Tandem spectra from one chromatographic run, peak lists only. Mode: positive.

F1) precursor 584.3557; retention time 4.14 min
184.0732   100 | 558.0175   41 | 281.1240   12 | 470.3406   11 | 534.3162   11 | 258.1150   10 | 185.0866   10 | 163.0963   9 | 519.2348   9 | 215.1015   8 | 275.0666   8 | 386.1593   8 | 160.1187   8 | 181.1237   8 | 436.1833   8 | 447.2272   8 | 411.9941   7 | 541.2643   7 | 219.1783   7 | 567.3488   7 | 372.1223   7 | 393.9650   7

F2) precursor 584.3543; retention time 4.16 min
184.0714   100 | 558.0134   18 | 584.3597   18 | 125.0000   17 | 259.0903   14 | 203.1433   12 | 174.0260   12 | 542.3281   12 | 150.1376   11 | 559.0153   10 | 123.0876   9 | 393.9493   9 | 256.9229   9 | 499.2799   8 | 149.1018   8 | 511.7934   8 | 185.1330   7 | 339.1784   7 | 285.1154   7 | 213.0875   7 | 349.2330   7 | 466.2655   7

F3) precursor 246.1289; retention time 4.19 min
246.1280   100 | 244.1120   13 | 130.0639   10 | 203.0543   10 | 125.0077   9 | 114.9534   6 | 117.0711   5 | 159.0182   4 | 173.9348   3

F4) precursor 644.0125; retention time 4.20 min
602.0236   100 | 165.0141   26 | 546.6373   25 | 211.0955   23 | 212.1235   23 | 176.0740   22 | 411.1999   22 | 241.0797   22 | 600.9808   22 | 311.9638   21 | 162.0627   20 | 526.2449   20 | 516.1996   19 | 583.0314   19 | 431.0226   19 | 622.0322   18 | 171.0919   18 | 296.9341   17 | 518.0060   17 | 205.0613   17 | 241.1477   17 | 329.9663   15

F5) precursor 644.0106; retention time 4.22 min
602.0165   100 | 644.0089   93 | 399.2569   26 | 455.9949   26 | 177.1673   20 | 252.9252   20 | 582.0026   19 | 121.0326   19 | 337.2744   19 | 254.9848   19 | 254.0483   18 | 639.9727   18 | 236.0336   17 | 290.0016   17 | 381.2374   16 | 313.1942   16 | 427.2928   16 | 339.2199   16 | 621.2397   16 | 417.1254   15 | 527.2277   14 | 541.3071   14

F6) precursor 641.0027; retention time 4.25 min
602.0248   100 | 641.0035   33 | 603.0220   23 | 582.0179   22 | 518.0256   16 | 407.2990   14 | 289.1772   14 | 339.1090   13 | 563.9738   13 | 471.3434   13 | 351.2268   13 | 495.2538   12 | 540.0030   11 | 457.0212   11 | 331.2788   11 | 455.9643   11 | 621.2902   10 | 189.0567   10 | 310.9601   10 | 589.2925   10 | 505.9152   9 | 481.1682   9

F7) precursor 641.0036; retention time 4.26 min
602.0308   100 | 251.1669   18 | 275.1952   14 | 228.0851   13 | 381.2182   13 | 453.9908   13 | 602.1146   13 | 147.0360   12 | 456.2332   12 | 152.0319   12 | 603.0233   12 | 369.0506   11 | 582.0104   11 | 148.0446   10 | 477.9752   10 | 608.8120   10 | 305.0578   10 | 597.8922   10 | 557.6713   9 | 578.6355   9 | 172.0262   9 | 227.0504   9

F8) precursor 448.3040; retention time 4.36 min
448.3007   100 | 333.1649   14 | 165.0188   11 | 213.0894   9 | 190.9539   7 | 197.1341   6 | 176.1011   6 | 253.1956   6 | 149.0942   5 | 405.2869   5 | 341.2510   5 | 343.2491   5 | 301.1085   5 | 294.2028   4 | 219.1293   4 | 387.2711   4 | 144.1107   4 | 431.2366   4 | 433.2077   3 | 404.2767   3

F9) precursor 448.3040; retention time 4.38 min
448.3074   100 | 237.1615   11 | 131.0890   9 | 323.1663   9 | 165.0928   8 | 297.1494   8 | 154.0635   8 | 234.0363   8 | 243.1713   7 | 279.0869   7 | 167.0644   7 | 171.1222   7 | 329.9570   7 | 291.1368   7 | 163.0762   6 | 231.0461   6 | 247.1329   6 | 257.1871   6 | 328.1200   6 | 239.9438   6 | 146.1000   6 | 208.9042   6

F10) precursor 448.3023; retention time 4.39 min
340.9521   100 | 165.0862   96 | 349.2533   93 | 251.0648   88 | 303.0288   87 | 170.1233   83 | 181.1208   81 | 184.0749   78 | 214.9219   78 | 187.0148   77 | 317.0893   76 | 133.0690   74 | 105.0701   73 | 134.9244   73 | 301.1872   73 | 183.1019   72 | 315.1363   70 | 428.0980   70 | 243.1355   69 | 290.9879   69 | 328.2590   66 | 386.2662   64

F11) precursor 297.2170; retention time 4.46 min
195.1486   100 | 178.1212   36 | 196.1534   12 | 176.9389   12 | 107.1144   9 | 217.1077   8 | 249.1549   8 | 153.0251   6 | 177.0306   6 | 227.1360   6 | 209.0830   5 | 137.1046   5 | 214.1162   5 | 201.0822   4 | 279.2095   4 | 221.1430   4 | 189.0473   3

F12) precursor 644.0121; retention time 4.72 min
602.0239   100 | 225.0955   28 | 343.0166   26 | 644.0115   25 | 277.1580   23 | 209.1176   20 | 361.1555   20 | 216.0865   20 | 340.0990   17 | 547.2555   17 | 278.1034   16 | 578.2493   16 | 583.2501   15 | 438.2151   15 | 603.2731   15 | 545.2072   15 | 172.0388   14 | 439.9889   14 | 125.9918   14 | 388.1146   14 | 405.2546   14 | 563.0082   14

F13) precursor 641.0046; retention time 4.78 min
602.0204   100 | 455.9828   25 | 603.0090   22 | 188.0112   22 | 331.1906   19 | 345.2135   19 | 641.0051   19 | 610.2153   16 | 140.0645   16 | 378.2615   15 | 582.0009   15 | 147.1081   15 | 603.2751   14 | 262.1218   14 | 306.1453   14 | 143.1215   14 | 361.1884   14 | 437.2518   14 | 559.0103   14 | 207.0353   13 | 267.1743   13 | 580.3091   13

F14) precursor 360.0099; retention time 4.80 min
162.1262   100 | 163.1354   12 | 119.0914   11 | 282.1633   10 | 180.1435   10 | 171.1312   9 | 248.1277   8 | 203.0424   8 | 169.1135   7 | 173.1146   7 | 127.0778   7 | 222.1499   6 | 272.0907   6 | 145.0988   6 | 250.1619   6 | 184.0707   6 | 135.1254   6 | 232.0778   6 | 160.1094   5 | 299.1505   5 | 295.1317   5 | 231.0776   5

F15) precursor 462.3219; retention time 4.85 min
462.3232   100 | 213.0923   16 | 107.0872   16 | 368.2709   11 | 323.1632   9 | 385.2068   9 | 125.0639   9 | 134.0630   8 | 379.0597   8 | 179.1171   8 | 331.1837   7 | 131.0522   7 | 99.0790   7 | 121.1001   7 | 300.9698   7 | 301.1903   7 | 302.1192   7 | 261.2058   6 | 192.1014   6 | 257.1516   6 | 379.2746   6 | 171.8950   5

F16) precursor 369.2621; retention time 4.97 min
369.2673   100 | 350.9500   26 | 294.0548   25 | 271.1405   20 | 267.2276   19 | 247.9419   18 | 367.3795   17 | 293.9372   16 | 267.9799   16 | 229.9214   15 | 228.9747   15 | 342.2481   15 | 161.1322   14 | 289.2150   14 | 272.1503   14 | 271.9255   14 | 275.1216   14 | 254.8993   13 | 359.2419   13 | 210.1124   13 | 228.0663   12 | 163.1275   12

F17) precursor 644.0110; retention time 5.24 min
602.0272   100 | 197.1256   21 | 361.1532   20 | 191.9727   16 | 242.1302   16 | 145.0992   16 | 207.1158   15 | 180.1358   14 | 487.2289   14 | 454.2086   14 | 561.2551   14 | 301.1322   13 | 559.3740   13 | 562.0027   13 | 176.1394   12 | 284.1545   12 | 299.1182   11 | 534.3183   11 | 640.3629   11 | 526.2845   11 | 532.2912   11 | 641.0112   11

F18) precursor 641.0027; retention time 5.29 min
602.0170   100 | 640.9980   41 | 471.9336   38 | 310.1081   35 | 447.0977   32 | 177.0873   29 | 388.2225   27 | 307.2590   26 | 279.0973   26 | 277.1459   26 | 245.1488   24 | 602.0695   24 | 247.0934   24 | 498.0587   24 | 139.0990   24 | 601.9409   23 | 575.1437   23 | 452.2212   22 | 211.1155   21 | 261.1255   21 | 314.1774   21 | 305.0793   21

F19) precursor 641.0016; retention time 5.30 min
602.0245   100 | 517.9948   19 | 298.1285   17 | 294.1899   14 | 541.2898   14 | 157.1005   13 | 493.2240   13 | 177.1046   12 | 261.1103   11 | 404.1605   11 | 332.9367   11 | 547.0173   11 | 639.3469   11 | 235.1108   11 | 589.1504   10 | 141.0936   10 | 269.9590   10 | 145.0488   10 | 517.2484   10 | 640.9996   10 | 603.0288   10 | 442.3079   9

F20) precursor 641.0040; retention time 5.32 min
602.0151   100 | 347.1447   27 | 471.0170   26 | 153.0930   25 | 371.0180   25 | 507.1974   25 | 195.0973   24 | 575.2908   23 | 293.2116   22 | 622.0453   22 | 608.3043   21 | 355.2211   21 | 579.3058   21 | 403.0936   20 | 603.0380   20 | 335.1632   20 | 405.0550   20 | 409.1784   20 | 370.1305   19 | 390.1132   19 | 430.8077   18 | 210.0737   17

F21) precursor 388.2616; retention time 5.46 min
343.2011   100 | 265.1583   99 | 344.2104   31 | 266.1619   30 | 195.1074   12 | 177.0884   8 | 317.2051   7 | 285.2105   7 | 149.0260   6 | 205.1056   6 | 309.2602   6 | 378.2458   6 | 234.9979   6 | 165.0855   5 | 340.1550   5 | 304.9212   5 | 220.8888   5 | 237.0729   5 | 223.1095   5 | 324.2868   5 | 328.2084   5 | 331.1333   5

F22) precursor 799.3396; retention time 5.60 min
799.3290   100 | 184.0674   28 | 337.1129   23 | 772.4613   20 | 121.1022   20 | 104.1069   18 | 739.3314   18 | 115.9639   16 | 481.7355   15 | 655.0483   15 | 147.0497   15 | 369.2019   15 | 383.0186   14 | 319.1821   14 | 472.0097   13 | 645.3221   13 | 736.0982   13 | 680.2886   13 | 207.1060   13 | 588.9639   13 | 415.1054   12 | 186.9064   12

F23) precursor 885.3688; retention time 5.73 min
885.3743   100 | 335.1365   21 | 615.3339   16 | 443.2998   16 | 544.2168   16 | 825.3558   16 | 418.1091   15 | 717.6398   15 | 448.2450   15 | 107.0883   14 | 197.1144   14 | 644.0102   13 | 383.2063   13 | 459.1168   13 | 766.3336   13 | 765.3063   12 | 422.2220   12 | 148.0468   11 | 175.1037   11 | 700.1968   11 | 267.1722   11 | 705.3239   11

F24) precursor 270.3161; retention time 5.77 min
270.3123   100 | 158.1927   28 | 198.0818   6 | 105.0710   6 | 158.1631   6 | 161.0437   5 | 199.1536   5 | 156.1765   4 | 159.1933   4 | 138.9403   4 | 178.1167   3 | 140.9839   2

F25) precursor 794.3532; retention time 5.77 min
794.3581   100 | 734.3375   34 | 674.3073   17 | 735.3291   16 | 494.2292   11 | 693.9138   9 | 615.2861   8 | 293.2239   8 | 614.2731   8 | 678.9086   7 | 199.0364   7 | 675.3270   7 | 209.1312   7 | 284.1951   7 | 370.2533   7 | 467.3000   6 | 416.2138   6 | 305.1265   6 | 163.1255   6 | 215.1425   6 | 332.9294   6 | 649.4093   6

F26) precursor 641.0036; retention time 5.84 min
602.0102   100 | 540.0067   55 | 613.2668   51 | 151.1084   51 | 391.0200   47 | 544.3196   47 | 280.1237   46 | 639.4651   46 | 473.7091   44 | 371.2031   39 | 517.9935   39 | 576.8170   39 | 597.1392   39 | 247.1325   37 | 337.3095   37 | 454.2250   37 | 311.2224   37 | 353.2412   36 | 217.1606   35 | 302.8820   33 | 325.1995   33 | 458.3516   32

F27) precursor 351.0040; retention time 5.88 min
349.2270   100 | 244.1121   82 | 302.0806   71 | 143.0733   54 | 181.0073   47 | 122.0554   41 | 156.0191   40 | 300.9849   39 | 151.1128   38 | 133.1052   34 | 221.0980   34 | 255.2069   32 | 246.0397   32 | 217.1003   30 | 317.1568   30 | 229.0735   29 | 235.0688   28 | 267.0697   28 | 303.1827   28 | 331.9132   28 | 303.2403   26 | 348.1682   26

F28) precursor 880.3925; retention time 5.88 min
880.3968   100 | 820.3734   28 | 821.3798   26 | 184.0719   25 | 760.3486   15 | 318.2290   15 | 644.0112   12 | 549.7321   12 | 822.3941   11 | 380.1462   10 | 190.1351   10 | 640.3059   9 | 184.9541   9 | 379.2506   8 | 805.2126   8 | 143.0874   8 | 339.2289   8 | 236.8853   7 | 476.3002   7 | 819.0098   7 | 235.1126   7 | 249.1707   7

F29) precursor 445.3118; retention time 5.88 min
445.3143   100 | 362.1920   16 | 364.2000   6 | 419.1743   6 | 363.1955   6 | 241.1929   5 | 342.3044   4 | 315.1079   4 | 209.1170   4 | 409.3329   4 | 243.0821   4 | 281.0378   4 | 249.1206   3 | 136.0793   3 | 184.0789   3 | 95.0879   3 | 145.0099   3 | 223.2129   3 | 241.0343   3 | 407.0861   3 | 163.1511   3 | 283.1814   3

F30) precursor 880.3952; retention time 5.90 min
880.3949   100 | 820.3839   15 | 147.0439   10 | 822.3967   9 | 169.0975   8 | 260.1147   7 | 220.0914   7 | 133.0705   7 | 537.1661   6 | 640.3030   6 | 451.0132   6 | 857.8709   6 | 379.2485   6 | 282.1947   6 | 221.2295   6 | 582.0337   6 | 263.1891   6 | 568.6653   6 | 820.5569   6 | 735.5379   6 | 184.0766   5 | 231.1263   5

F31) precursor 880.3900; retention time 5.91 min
880.3871   100 | 821.3821   16 | 820.3560   9 | 654.1456   9 | 487.1584   9 | 718.7680   9 | 641.0962   9 | 633.1362   8 | 184.0718   8 | 204.1454   8 | 796.3832   8 | 458.6579   8 | 820.4802   8 | 129.0519   7 | 622.0448   7 | 405.1282   7 | 99.0823   7 | 354.1606   7 | 761.3603   7 | 613.1873   7 | 202.9397   7 | 612.3598   7

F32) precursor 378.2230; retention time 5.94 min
378.2236   100 | 376.2046   47 | 286.1528   23 | 133.1015   22 | 203.0958   19 | 272.1367   18 | 157.1074   17 | 172.1059   17 | 331.2156   17 | 209.1191   16 | 326.2628   15 | 259.0498   14 | 206.0427   14 | 109.0983   12 | 207.9793   12 | 221.0234   12 | 244.1134   11 | 133.0713   10 | 107.0850   10 | 313.2103   9 | 184.0790   9 | 349.2190   9

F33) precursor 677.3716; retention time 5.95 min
677.3738   100 | 662.4344   12 | 195.0909   12 | 471.1915   12 | 645.1693   11 | 407.0528   11 | 591.1668   11 | 639.9703   11 | 515.3273   11 | 616.1855   10 | 327.1583   10 | 215.0591   10 | 333.2979   10 | 237.1365   9 | 287.1606   9 | 588.2646   9 | 241.1460   9 | 195.1740   9 | 287.2259   9 | 208.9445   9 | 491.7156   9 | 293.2238   9

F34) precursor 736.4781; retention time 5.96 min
184.0733   100 | 704.4628   12 | 116.9187   12 | 117.0725   12 | 677.3644   11 | 197.0787   11 | 695.9979   9 | 199.1508   9 | 704.3977   9 | 185.0771   9 | 553.3246   9 | 626.2018   8 | 363.0284   8 | 617.2407   8 | 190.8517   8 | 123.1122   8 | 602.4070   8 | 618.2834   8 | 165.0240   7 | 677.0660   7 | 171.1174   7 | 333.2351   7

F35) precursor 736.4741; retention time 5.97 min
184.0753   100 | 687.4438   13 | 251.0791   12 | 125.0093   12 | 374.2023   11 | 303.0591   10 | 511.2924   10 | 256.1293   9 | 686.4139   9 | 394.1386   9 | 384.0272   9 | 505.2134   8 | 432.1141   8 | 734.3583   8 | 539.3107   8 | 173.0614   8 | 534.6487   8 | 218.1652   7 | 478.2611   7 | 519.2338   7 | 407.2117   7 | 317.1799   7

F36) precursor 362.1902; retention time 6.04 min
362.1909   100 | 244.1124   11 | 246.1297   8 | 245.1241   5 | 271.1385   3 | 232.1134   3 | 130.0661   3 | 143.0701   2 | 218.1002   2 | 167.0772   1 | 230.0935   1 | 233.1249   1 | 234.1340   1 | 217.0962   1 | 270.1362   1 | 146.0618   1 | 217.0638   1 | 97.0508   1 | 231.1067   1 | 309.0325   1 | 215.1721   1 | 257.1844   1

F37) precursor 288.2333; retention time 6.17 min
147.0793   100 | 189.1248   48 | 171.0166   15 | 146.0595   13 | 148.0836   13 | 135.0783   12 | 189.0859   12 | 119.0897   10 | 170.9917   10 | 161.9881   9 | 242.2036   9 | 157.1015   9 | 151.1474   8 | 253.0227   8 | 217.1025   7 | 286.3041   7 | 204.8852   7 | 150.9718   6 | 148.1673   5 | 211.1596   4

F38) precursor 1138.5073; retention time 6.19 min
1138.5028   100 | 241.1050   25 | 1079.4928   20 | 700.4152   17 | 433.2423   17 | 563.4955   17 | 760.7113   17 | 111.1158   14 | 522.3689   14 | 1088.0310   13 | 626.3951   13 | 371.1691   13 | 256.1671   12 | 354.2202   12 | 983.0150   12 | 637.3771   12 | 677.0675   12 | 282.1655   11 | 873.4186   11 | 577.5032   11 | 649.3726   11 | 219.1192   11

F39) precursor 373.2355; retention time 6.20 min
373.2343   100 | 295.2020   13 | 186.9610   11 | 312.3271   11 | 153.0229   11 | 183.1356   11 | 169.1591   10 | 129.0668   10 | 116.0721   10 | 333.1938   10 | 246.9233   10 | 371.2242   9 | 229.9366   9 | 275.2399   9 | 293.9397   9 | 176.0626   8 | 233.0221   8 | 278.9385   8 | 203.1280   8 | 228.0801   8 | 341.2111   8 | 262.9568   8

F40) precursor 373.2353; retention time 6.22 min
373.2357   100 | 318.9900   25 | 122.1275   23 | 183.1777   20 | 290.9734   19 | 279.9749   18 | 183.1202   18 | 251.2269   18 | 351.1849   17 | 131.0853   17 | 181.1060   17 | 252.1476   16 | 149.0589   15 | 278.2456   15 | 144.0776   15 | 248.9791   14 | 187.9309   14 | 334.9301   14 | 210.9141   14 | 293.0502   14 | 311.9484   14 | 247.9192   14

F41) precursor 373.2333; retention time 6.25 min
373.2328   100 | 271.9291   16 | 115.0882   13 | 319.2960   12 | 292.3004   11 | 333.9437   10 | 118.0692   10 | 162.9207   10 | 185.9492   10 | 371.1608   10 | 268.2928   10 | 189.1697   10 | 315.1555   10 | 291.9389   9 | 131.0761   9 | 310.3196   9 | 147.9458   9 | 259.1528   9 | 269.3011   9 | 344.0700   9 | 249.2622   9 | 254.9295   8

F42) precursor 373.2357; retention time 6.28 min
373.2386   100 | 120.9772   19 | 121.0070   19 | 353.9668   19 | 313.3430   17 | 118.9781   16 | 120.0910   16 | 333.9560   16 | 259.1422   15 | 240.9105   15 | 311.3074   15 | 266.9836   14 | 165.0555   14 | 274.9223   14 | 307.9338   12 | 282.2245   12 | 351.9637   12 | 279.2175   11 | 247.9265   11 | 285.9445   10 | 294.9488   10 | 355.9622   10

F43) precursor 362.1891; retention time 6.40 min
362.1898   100 | 246.1259   14 | 163.0761   14 | 113.0606   10 | 105.0276   9 | 244.1104   7 | 245.1194   7 | 230.0918   6 | 121.0988   6 | 215.0871   5 | 341.2260   5 | 243.0950   4 | 301.1493   4 | 324.2224   4 | 339.1847   4 | 214.0426   3 | 228.0914   3 | 184.0613   3 | 260.1392   3 | 149.8496   2 | 216.1456   2

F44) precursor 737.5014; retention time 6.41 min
737.5010   100 | 184.0746   5 | 117.0705   5 | 442.3303   5 | 267.9909   4 | 349.2928   4 | 354.2118   4 | 605.2809   4 | 286.0691   4 | 295.1743   3 | 491.3089   3 | 187.0796   3 | 676.8450   3 | 684.3854   3 | 191.0032   3 | 693.9515   3 | 322.2356   3 | 679.4280   3 | 219.1241   3 | 498.3724   3 | 562.2753   3 | 533.3123   3

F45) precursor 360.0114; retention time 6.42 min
214.0141   100 | 117.0726   91 | 132.0861   84 | 245.0932   83 | 245.1209   69 | 257.1309   68 | 334.2244   67 | 114.0614   66 | 230.1017   64 | 212.9205   62 | 247.0269   62 | 280.1484   62 | 271.2545   57 | 281.1362   56 | 358.2552   55 | 321.2066   52 | 228.0964   50 | 285.2230   48 | 317.1750   47 | 252.8886   44 | 297.2310   37 | 301.1947   35

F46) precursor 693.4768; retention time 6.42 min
693.4743   100 | 184.0757   6 | 395.1461   6 | 347.6573   5 | 225.1624   5 | 186.0912   4 | 520.9981   4 | 690.4462   4 | 386.1745   4 | 590.0089   4 | 456.1769   4 | 475.1302   4 | 394.2754   4 | 690.3636   4 | 214.1817   4 | 186.9926   4 | 257.1712   4 | 637.3275   4 | 121.0613   4 | 368.1586   4 | 123.0365   4 | 310.2262   4

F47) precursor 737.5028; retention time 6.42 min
737.5048   100 | 184.0734   9 | 369.2152   8 | 320.2125   5 | 133.0893   5 | 423.1865   5 | 572.3358   4 | 625.4533   4 | 735.4144   4 | 396.1804   4 | 608.1950   4 | 440.0853   4 | 410.1927   4 | 346.1742   4 | 267.0092   3 | 248.1688   3 | 313.2715   3 | 366.1450   3 | 705.3178   3 | 568.1431   3 | 113.0667   3 | 353.2612   3

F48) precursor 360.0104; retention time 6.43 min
301.1418   100 | 237.0988   50 | 245.1570   40 | 298.0384   39 | 177.1637   38 | 248.0302   38 | 317.1484   36 | 337.2014   33 | 164.0832   32 | 184.0710   32 | 170.9941   31 | 358.2036   31 | 221.1465   31 | 259.2122   30 | 259.0765   29 | 177.1326   28 | 342.3264   28 | 123.1179   27 | 244.1142   27 | 257.1454   26 | 319.2048   25 | 246.1273   25

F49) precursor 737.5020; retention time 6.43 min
737.5027   100 | 184.0754   13 | 177.1129   7 | 529.3348   6 | 233.1159   5 | 735.3287   4 | 517.4349   4 | 239.0248   4 | 134.0898   4 | 587.2667   4 | 178.1158   4 | 479.1072   4 | 734.4813   4 | 228.1255   4 | 397.1647   3 | 467.7198   3 | 107.0407   3 | 121.0966   3 | 483.2533   3 | 145.1081   3 | 597.2859   3 | 189.1647   3

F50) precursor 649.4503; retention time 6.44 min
649.4520   100 | 184.0726   12 | 95.0874   5 | 351.2569   5 | 111.0775   5 | 595.1899   5 | 375.2583   4 | 510.9879   4 | 551.6698   4 | 405.1793   4 | 492.2821   4 | 515.0275   4 | 356.0399   4 | 647.2621   4 | 377.2324   4 | 170.0971   3 | 125.0568   3 | 445.2350   3 | 638.7332   3 | 368.0379   3 | 335.1494   3 | 612.4290   3

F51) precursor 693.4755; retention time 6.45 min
693.4775   100 | 367.2162   6 | 109.1031   6 | 393.1838   5 | 449.1920   5 | 691.4507   5 | 351.2477   4 | 209.1261   4 | 177.1132   4 | 691.3558   4 | 175.1112   4 | 602.0172   4 | 479.2440   4 | 379.2523   4 | 110.0762   4 | 309.2130   4 | 435.2404   4 | 650.4909   4 | 515.3209   4 | 395.0291   4 | 261.1837   4 | 365.1252   3

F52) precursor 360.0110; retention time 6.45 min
246.1249   100 | 301.1404   85 | 102.0585   84 | 115.0746   63 | 325.0188   48 | 243.1420   45 | 97.1131   43 | 281.1244   43 | 187.0820   42 | 199.1401   38 | 257.1389   37 | 343.1613   37 | 263.0888   36 | 275.1518   36 | 344.0112   36 | 135.1147   36 | 271.1576   36 | 129.0189   35 | 164.1136   35 | 264.2220   35 | 299.1590   35 | 143.0862   34

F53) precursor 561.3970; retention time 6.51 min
561.3964   100 | 294.1126   6 | 275.0724   6 | 224.1703   6 | 364.9754   5 | 266.1419   5 | 397.1852   5 | 529.3553   5 | 399.3157   5 | 156.0322   5 | 187.1020   5 | 502.3320   5 | 406.2432   4 | 349.1606   4 | 461.1512   4 | 210.1270   4 | 449.3353   4 | 287.2281   4 | 540.3208   4 | 559.1729   4 | 311.2260   3 | 354.7657   3

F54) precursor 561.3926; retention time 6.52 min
144.0661   100 | 337.0274   71 | 175.1102   64 | 281.1759   57 | 169.0983   56 | 223.1114   55 | 458.2337   55 | 345.2015   53 | 387.9229   51 | 461.2829   51 | 299.1982   50 | 345.1722   49 | 559.2719   49 | 545.3108   48 | 337.2149   47 | 398.2245   47 | 147.0649   45 | 389.2161   42 | 364.1895   40 | 443.3046   40 | 417.2002   32 | 559.1948   30

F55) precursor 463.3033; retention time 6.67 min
463.3027   100 | 393.1987   14 | 259.1459   8 | 216.1476   6 | 337.1661   6 | 148.1200   5 | 416.2026   5 | 213.1535   5 | 313.1942   5 | 339.1629   5 | 221.1548   5 | 405.1963   5 | 379.1774   4 | 446.3285   4 | 142.0527   4 | 232.1407   4 | 172.1069   4 | 217.0970   4 | 200.1453   4 | 341.2831   4 | 443.0238   4 | 156.0700   4

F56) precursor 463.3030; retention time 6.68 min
463.3020   100 | 393.1979   15 | 339.1653   11 | 395.1628   9 | 261.1139   8 | 375.2044   8 | 382.9597   8 | 123.1134   8 | 188.0794   8 | 107.0822   7 | 149.1357   7 | 445.3602   7 | 153.0930   7 | 271.0840   7 | 209.1295   6 | 290.2023   6 | 203.1629   6 | 380.1863   6 | 159.1147   6 | 357.1908   5 | 111.0362   5 | 461.2791   5

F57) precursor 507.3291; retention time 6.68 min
507.3363   100 | 389.2111   15 | 279.1865   13 | 392.0008   13 | 386.1740   12 | 243.1869   12 | 423.2681   11 | 415.2563   11 | 479.3029   11 | 253.1214   10 | 248.0396   10 | 505.1875   10 | 107.0834   10 | 405.2113   9 | 259.2303   9 | 340.1693   9 | 138.0548   8 | 135.1141   8 | 416.1145   8 | 240.2376   8 | 363.1612   8 | 371.8007   8

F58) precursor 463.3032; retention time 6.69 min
463.3036   100 | 259.1398   24 | 393.1814   16 | 133.0690   16 | 279.1361   15 | 169.0710   14 | 191.1073   14 | 207.0997   14 | 127.0396   13 | 218.1224   12 | 173.1318   11 | 205.1615   11 | 397.2552   11 | 165.9848   11 | 215.0899   11 | 213.0364   10 | 339.1295   10 | 154.9456   10 | 239.0857   10 | 205.1949   10 | 229.0595   9 | 205.0657   9

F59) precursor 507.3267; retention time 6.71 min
507.3248   100 | 135.1221   13 | 142.0497   13 | 482.3056   12 | 305.1197   11 | 382.9940   11 | 339.1472   11 | 259.1098   11 | 349.1630   10 | 110.0278   10 | 324.2244   10 | 121.0329   10 | 447.2719   9 | 307.1871   8 | 149.1061   8 | 282.1864   8 | 301.1380   8 | 375.1164   8 | 224.0162   8 | 359.2654   8 | 323.2398   7 | 230.1142   7

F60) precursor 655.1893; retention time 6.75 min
595.1636   100 | 597.1635   41 | 495.1479   33 | 523.1511   27 | 352.1509   21 | 596.1765   21 | 493.0895   17 | 284.1754   15 | 180.1330   15 | 627.1790   14 | 653.3638   14 | 128.0728   14 | 575.2185   14 | 598.1850   13 | 628.1450   12 | 119.0898   12 | 415.1102   11 | 242.1712   11 | 653.4456   11 | 246.1899   11 | 354.3268   11 | 513.1563   11

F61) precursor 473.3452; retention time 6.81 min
473.3468   100 | 180.0176   8 | 303.2082   7 | 142.0824   7 | 125.1026   7 | 413.3185   7 | 203.1813   7 | 284.2307   6 | 149.0548   6 | 201.1601   6 | 177.1663   6 | 359.1247   6 | 219.0746   6 | 330.2868   6 | 105.0662   6 | 143.0825   6 | 263.1929   5 | 271.1719   5 | 435.2223   5 | 262.1574   5 | 179.1084   5 | 121.1117   5

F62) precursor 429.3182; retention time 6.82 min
429.3177   100 | 427.3143   8 | 147.1192   8 | 103.0545   8 | 255.2138   7 | 184.0705   5 | 190.9821   5 | 165.0946   4 | 169.0851   4 | 271.2076   4 | 280.1097   4 | 186.0967   4 | 297.2798   4 | 231.2242   4 | 167.0714   4 | 154.9785   3 | 227.0827   3 | 297.2284   3 | 399.1999   3 | 335.1913   3 | 397.2129   3 | 201.1292   3

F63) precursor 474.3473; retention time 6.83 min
363.1819   100 | 231.0484   85 | 212.0977   80 | 474.3445   79 | 171.1206   76 | 385.1570   70 | 273.1949   68 | 245.1836   68 | 163.0710   67 | 231.2114   67 | 353.1790   67 | 279.2393   66 | 312.6922   66 | 436.3426   66 | 227.0589   65 | 201.1556   65 | 133.0981   63 | 182.1201   62 | 359.2322   62 | 199.1421   58 | 357.1219   56 | 343.1598   56

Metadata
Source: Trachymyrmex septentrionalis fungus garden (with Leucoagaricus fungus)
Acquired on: maXis
Material: fungus garden
Latitude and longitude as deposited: 40.89 N, 72.82 W
Health: healthy
Method: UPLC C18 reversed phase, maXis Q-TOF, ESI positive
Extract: dichloromethane-methanol 2:1
Setting: New York (colony collection site)
Dataset: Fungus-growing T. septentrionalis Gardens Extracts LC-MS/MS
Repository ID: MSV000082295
